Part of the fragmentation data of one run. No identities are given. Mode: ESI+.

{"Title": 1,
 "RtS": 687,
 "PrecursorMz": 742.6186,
 "mz_values": [99.041,130.087,169.125,199.135,200.139,215.129,216.132,243.164,247.142,260.150,274.169,311.296,312.299,344.243,354.335,355.337,372.273,484.397,526.452,584.491,600.476,742.619],
 "intensity_values": [6,8,5,23,6,28,6,5,11,14,5,100,19,6,17,6,8,16,5,11,8,8]}

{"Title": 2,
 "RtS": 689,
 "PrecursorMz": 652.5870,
 "mz_values": [121.103,135.117,253.215,255.232,256.237,269.247,270.250,281.248,282.251,283.264,284.266,295.263,296.268,297.279,298.279,309.280,310.284,311.292,312.293,323.293,652.588],
 "intensity_values": [6,8,5,31,5,78,21,57,9,100,22,74,15,22,8,94,23,7,5,5,68]}

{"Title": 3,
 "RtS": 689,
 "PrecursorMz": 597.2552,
 "mz_values": [255.232,269.247,270.251,283.263,284.268,297.279,298.280,311.297,595.461,597.254],
 "intensity_values": [37,100,30,98,28,33,8,5,6,68]}

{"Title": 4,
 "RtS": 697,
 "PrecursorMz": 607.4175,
 "mz_values": [255.232,256.231,283.264,284.267,311.295],
 "intensity_values": [30,4,100,9,27]}

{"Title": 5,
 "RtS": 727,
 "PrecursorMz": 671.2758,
 "mz_values": [283.267,284.271,309.278,310.283,311.290,312.297,671.276],
 "intensity_values": [1,2,2,2,1,2,100]}

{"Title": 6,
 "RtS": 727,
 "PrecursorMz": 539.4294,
 "mz_values": [539.429],
 "intensity_values": [100]}

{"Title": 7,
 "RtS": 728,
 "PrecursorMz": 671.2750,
 "mz_values": [103.074,147.101,283.263,284.267,285.271,309.276,310.284,668.612,671.275],
 "intensity_values": [1,1,1,1,1,1,1,1,100]}

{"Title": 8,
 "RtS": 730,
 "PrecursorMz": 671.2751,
 "mz_values": [283.268,284.266,668.623,671.274],
 "intensity_values": [5,5,6,100]}

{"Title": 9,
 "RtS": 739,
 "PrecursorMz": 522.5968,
 "mz_values": [520.581,522.595],
 "intensity_values": [12,100]}

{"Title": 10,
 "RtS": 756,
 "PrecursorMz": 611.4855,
 "mz_values": [283.264,311.295,609.492,611.486],
 "intensity_values": [12,7,5,100]}

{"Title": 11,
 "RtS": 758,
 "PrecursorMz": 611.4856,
 "mz_values": [283.265,609.491,611.486],
 "intensity_values": [13,5,100]}

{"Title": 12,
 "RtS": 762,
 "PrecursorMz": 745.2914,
 "mz_values": [745.290],
 "intensity_values": [100]}

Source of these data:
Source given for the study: Homo sapiens
MS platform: maXis
Preparation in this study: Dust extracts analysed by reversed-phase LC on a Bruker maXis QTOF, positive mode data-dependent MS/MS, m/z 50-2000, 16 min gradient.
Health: no asthma
Material: child mattress dust
Data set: Mattress Dust
Keywords: asthma
Repository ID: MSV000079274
